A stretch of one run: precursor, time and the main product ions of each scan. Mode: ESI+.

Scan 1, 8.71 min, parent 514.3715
85.102 5.0
97.099 4.2
175.016 100.0
176.019 7.4
193.026 6.5
315.176 26.2
316.167 3.9
455.302 15.2
455.329 17.9
477.314 7.3

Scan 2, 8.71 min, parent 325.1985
98.970 100.0
109.081 75.0
249.760 45.3
268.160 84.4
281.180 39.0
309.047 57.8
323.208 67.2

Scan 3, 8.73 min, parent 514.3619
175.016 100.0
176.019 3.9
193.028 6.9
315.177 16.9
316.173 3.1
455.329 15.3
456.338 8.7
477.302 3.3

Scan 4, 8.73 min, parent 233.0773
206.087 10.7
233.078 100.0

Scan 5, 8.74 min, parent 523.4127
89.060 13.6
101.097 17.5
145.125 36.3
187.038 43.5
243.102 100.0
244.104 14.6
383.176 11.4
383.253 68.2
384.270 9.2
523.415 93.1

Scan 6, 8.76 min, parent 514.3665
174.958 3.6
175.017 100.0
176.017 4.5
193.026 4.9
315.120 3.2
315.172 20.2
455.322 10.1
456.307 4.3
456.335 4.4
477.313 4.4

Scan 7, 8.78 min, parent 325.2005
98.982 14.1
265.255 13.1
325.201 100.0

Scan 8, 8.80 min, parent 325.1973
98.979 8.0
192.123 7.0
213.062 5.4
229.189 4.8
269.127 7.6
290.149 6.0
307.226 5.1
312.980 2.6
323.675 2.8
325.201 100.0

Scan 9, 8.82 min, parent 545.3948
185.116 7.8
222.068 0.8
233.079 1.3
265.083 18.1
266.084 2.4
405.146 1.6
405.240 20.2
406.241 7.3
543.414 0.9
545.393 100.0

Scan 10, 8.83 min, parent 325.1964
98.984 8.1
116.978 8.3
141.117 10.6
173.131 8.3
185.130 7.8
233.156 4.7
266.105 9.8
279.238 5.9
323.251 6.8
325.199 100.0

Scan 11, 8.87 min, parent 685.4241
229.162 82.6
233.078 93.5
269.166 66.3
391.193 72.8
411.321 63.1
430.284 68.5
525.419 68.5
665.455 72.8
682.493 60.9
682.544 100.0

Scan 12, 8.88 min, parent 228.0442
173.133 13.7
191.127 14.5
198.822 7.0
209.151 18.8
210.146 18.4
228.047 100.0

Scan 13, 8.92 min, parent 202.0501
97.936 12.9
178.953 13.5
183.179 3.9
202.052 100.0

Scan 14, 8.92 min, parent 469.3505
81.068 12.9
109.103 8.3
175.015 100.0
193.037 11.3
315.141 8.7
315.180 7.9
329.192 15.6
429.364 8.4
467.269 7.9
469.350 14.2

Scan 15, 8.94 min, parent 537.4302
145.124 19.6
187.041 44.2
209.126 28.5
243.053 34.1
243.097 50.1
282.278 28.2
384.270 24.6
397.287 22.0
535.339 22.3
537.431 100.0

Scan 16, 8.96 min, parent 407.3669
109.101 31.4
189.165 43.9
191.190 27.4
193.194 29.6
203.175 100.0
206.204 30.1
217.197 63.2
231.146 29.6
243.199 27.8
405.330 44.4

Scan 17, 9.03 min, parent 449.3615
98.987 7.2
151.104 7.5
184.196 7.5
219.110 7.8
266.233 5.5
294.209 6.3
315.261 10.2
431.427 5.4
447.400 5.8
449.359 100.0

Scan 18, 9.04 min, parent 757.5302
184.078 100.0
184.188 100.0
227.200 87.2
265.107 80.2
327.208 75.6
445.207 88.4
445.262 77.9
754.497 98.8
755.276 74.4
755.592 82.6

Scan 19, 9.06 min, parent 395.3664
105.059 58.5
125.102 59.3
131.088 72.3
145.096 51.2
159.126 82.1
173.138 100.0
213.156 56.1
361.132 52.8
377.307 60.1
379.326 50.4

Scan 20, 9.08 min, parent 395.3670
82.979 43.4
90.061 61.4
97.085 52.4
109.107 51.7
131.086 95.8
133.105 81.3
145.105 65.5
159.117 100.0
173.139 73.1
241.207 56.5

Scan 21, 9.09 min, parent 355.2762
183.216 22.5
238.023 16.3
241.132 8.1
243.220 13.0
352.422 5.2
353.241 15.3
353.305 10.4
355.278 100.0

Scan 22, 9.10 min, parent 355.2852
114.131 67.8
199.881 27.6
201.167 59.8
217.081 51.7
222.050 100.0
228.104 40.2
311.316 54.0

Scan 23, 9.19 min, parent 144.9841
103.952 21.5
121.969 100.0

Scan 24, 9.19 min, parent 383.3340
85.103 24.6
95.085 12.8
171.080 12.8
191.183 14.3
245.154 13.3
247.249 13.0
265.138 16.3
271.242 17.8
381.350 19.5
383.337 100.0

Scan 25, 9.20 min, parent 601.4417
261.109 10.1
317.174 49.6
318.175 9.2
319.198 13.0
365.133 10.5
411.361 100.0
412.339 15.4
412.366 27.1
599.433 12.8
601.444 38.3

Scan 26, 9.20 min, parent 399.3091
117.063 13.0
230.195 13.5
299.129 14.3
299.159 11.2
357.095 14.6
379.330 11.2
383.396 14.1
397.309 9.4
397.352 13.5
399.308 100.0

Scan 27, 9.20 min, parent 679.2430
101.074 11.6
203.205 9.3
233.190 8.2
267.114 9.3
337.107 55.2
365.139 100.0
366.146 36.1
371.226 8.5
676.521 13.8
677.497 12.1

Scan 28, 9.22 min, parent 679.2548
193.110 12.8
225.097 12.6
337.075 17.6
337.105 44.0
338.078 17.1
338.111 23.6
365.135 100.0
366.129 11.8
676.506 11.5
677.484 19.1

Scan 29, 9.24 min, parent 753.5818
117.084 1.6
179.114 1.4
281.041 1.4
411.372 2.2
426.383 2.6
443.232 1.4
497.368 1.8
750.633 1.9
751.646 1.5
753.580 100.0

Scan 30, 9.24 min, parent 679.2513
169.130 10.1
171.135 8.5
177.138 7.7
337.100 53.5
337.944 8.3
365.136 100.0
366.130 28.3
367.141 8.9
399.161 8.8
414.340 8.4

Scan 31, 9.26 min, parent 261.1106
260.131 12.7
261.049 16.0
261.100 100.0
261.109 99.4

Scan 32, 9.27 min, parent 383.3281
81.072 11.1
93.075 10.2
111.121 10.4
191.174 11.1
197.146 11.3
241.215 11.1
254.189 9.7
283.199 9.1
381.354 22.8
383.331 100.0

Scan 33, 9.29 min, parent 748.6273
227.201 75.8
255.234 86.5
256.230 24.1
283.262 70.3
284.272 23.5
311.255 23.5
311.291 77.8
433.355 12.8
745.576 17.7
748.625 100.0

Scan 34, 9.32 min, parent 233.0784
98.878 2.8
233.079 100.0

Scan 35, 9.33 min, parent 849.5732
115.077 8.0
117.093 16.7
175.134 11.7
233.164 5.8
291.212 7.4
807.994 25.2
846.583 7.4
846.659 8.0
847.593 6.9
849.562 100.0

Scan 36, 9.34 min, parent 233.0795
211.109 5.5
233.081 100.0

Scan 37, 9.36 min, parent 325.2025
155.102 67.4
211.075 97.9
243.901 97.9
269.116 100.0
323.095 67.4

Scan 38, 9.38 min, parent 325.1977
137.004 13.2
213.052 7.7
261.876 11.1
269.133 9.8
287.282 8.9
307.046 7.7
323.134 8.1
323.205 12.1
323.245 6.8
325.200 100.0

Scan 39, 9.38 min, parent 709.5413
133.057 14.3
227.139 14.0
227.204 33.5
337.106 21.8
363.245 12.2
365.129 100.0
366.142 40.6
367.144 15.7
406.260 13.2
707.474 25.4

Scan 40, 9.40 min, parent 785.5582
184.073 3.4
227.191 5.7
228.211 8.0
255.234 4.3
256.242 3.7
257.242 6.0
572.467 3.3
731.542 3.6
783.560 6.2
785.567 100.0

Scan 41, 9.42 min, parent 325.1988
81.953 6.9
269.134 5.0
284.915 8.6
323.292 4.4
325.202 100.0

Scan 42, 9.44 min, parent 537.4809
111.119 100.0
139.126 79.1
169.054 62.9
185.145 62.9
221.193 46.7
241.224 48.6
282.139 55.2
293.131 53.3
298.285 59.1
377.237 61.9

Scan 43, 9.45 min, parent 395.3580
117.074 36.3
195.129 30.9
196.124 27.0
215.182 27.4
247.221 29.4
253.205 37.3
327.203 28.9
393.241 31.9
393.334 31.4
395.358 100.0

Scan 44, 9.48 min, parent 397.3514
95.069 25.4
109.103 31.0
133.093 24.9
163.105 24.9
173.121 26.4
215.179 34.0
259.228 31.0
289.303 26.9
395.357 55.9
397.352 100.0

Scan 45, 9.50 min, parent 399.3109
150.137 12.6
163.039 7.2
175.152 12.4
237.018 12.4
300.132 11.8
337.097 15.6
341.358 12.2
397.306 8.6
397.378 8.8
399.308 100.0

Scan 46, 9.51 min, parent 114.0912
97.007 19.3
114.095 100.0

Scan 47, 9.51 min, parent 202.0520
145.104 100.0

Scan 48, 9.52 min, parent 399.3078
124.088 12.8
163.114 9.5
170.161 7.7
265.252 7.9
338.103 7.3
396.324 8.6
397.250 10.1
397.335 9.9
397.367 9.9
399.312 100.0

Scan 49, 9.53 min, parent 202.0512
132.107 12.2
202.049 100.0

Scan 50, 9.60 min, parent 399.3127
110.053 14.9
122.846 12.1
123.117 14.4
177.134 10.8
193.193 9.5
211.088 9.1
271.200 9.9
397.186 14.7
397.351 9.3
399.311 100.0

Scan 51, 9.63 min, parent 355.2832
238.941 40.0
311.170 71.1
337.215 100.0

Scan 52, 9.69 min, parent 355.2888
95.087 15.0
153.033 5.2
160.998 17.9
276.279 11.8
285.059 16.1
355.284 100.0

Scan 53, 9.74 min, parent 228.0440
127.114 18.6
146.081 12.9
191.125 12.6
209.158 14.4
228.046 100.0

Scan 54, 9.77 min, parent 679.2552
337.105 57.5
338.105 7.8
365.136 100.0
366.071 13.5
366.143 19.6
367.150 6.2
388.254 8.4
399.224 6.2
676.422 5.9
676.505 5.8

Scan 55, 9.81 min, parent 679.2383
320.246 4.4
337.019 6.8
337.103 50.5
338.076 6.8
338.105 9.2
365.132 100.0
366.137 34.9
367.112 4.7
389.337 4.6
677.507 5.7

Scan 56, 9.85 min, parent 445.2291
233.032 14.5
234.075 13.4
259.035 20.9
309.216 13.1
333.059 14.8
403.301 15.6
407.251 13.6
443.267 14.5
443.318 66.3
445.227 100.0

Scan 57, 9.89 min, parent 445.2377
179.068 17.5
243.102 14.2
260.047 10.6
315.095 19.2
333.118 13.3
389.203 12.5
390.182 17.2
443.285 19.7
443.339 62.8
445.234 100.0

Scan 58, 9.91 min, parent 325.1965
143.104 4.2
211.078 4.3
261.908 3.2
269.153 4.4
279.873 2.4
284.796 5.9
309.188 3.8
323.155 4.1
325.200 100.0

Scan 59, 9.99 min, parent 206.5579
84.955 25.4
105.017 35.1
105.037 29.8
106.039 26.0
107.053 17.4
143.980 18.9
162.010 100.0
185.012 21.5
191.023 19.5
204.042 15.6

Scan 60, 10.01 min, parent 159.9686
105.029 34.9
113.963 16.3
116.965 29.8
125.961 22.8
134.007 27.0
143.953 27.9
146.962 22.8
148.934 33.0
150.964 25.6
159.971 100.0

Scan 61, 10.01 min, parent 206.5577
84.951 14.5
105.037 100.0
106.039 27.7
125.970 13.9
125.987 27.5
143.995 31.5
161.998 21.4
165.120 19.4
166.077 16.8
204.963 16.2

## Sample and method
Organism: Homo sapiens
Acquired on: maXis
Preparation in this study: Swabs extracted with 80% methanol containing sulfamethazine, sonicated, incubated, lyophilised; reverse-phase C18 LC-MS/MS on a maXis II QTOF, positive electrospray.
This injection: clinical group: deceased; material: skin swab; method: reverse phase C18, positive ESI, maXis II; treatment: decomposition of donor body outdoors; extract: 80% methanol
Dataset: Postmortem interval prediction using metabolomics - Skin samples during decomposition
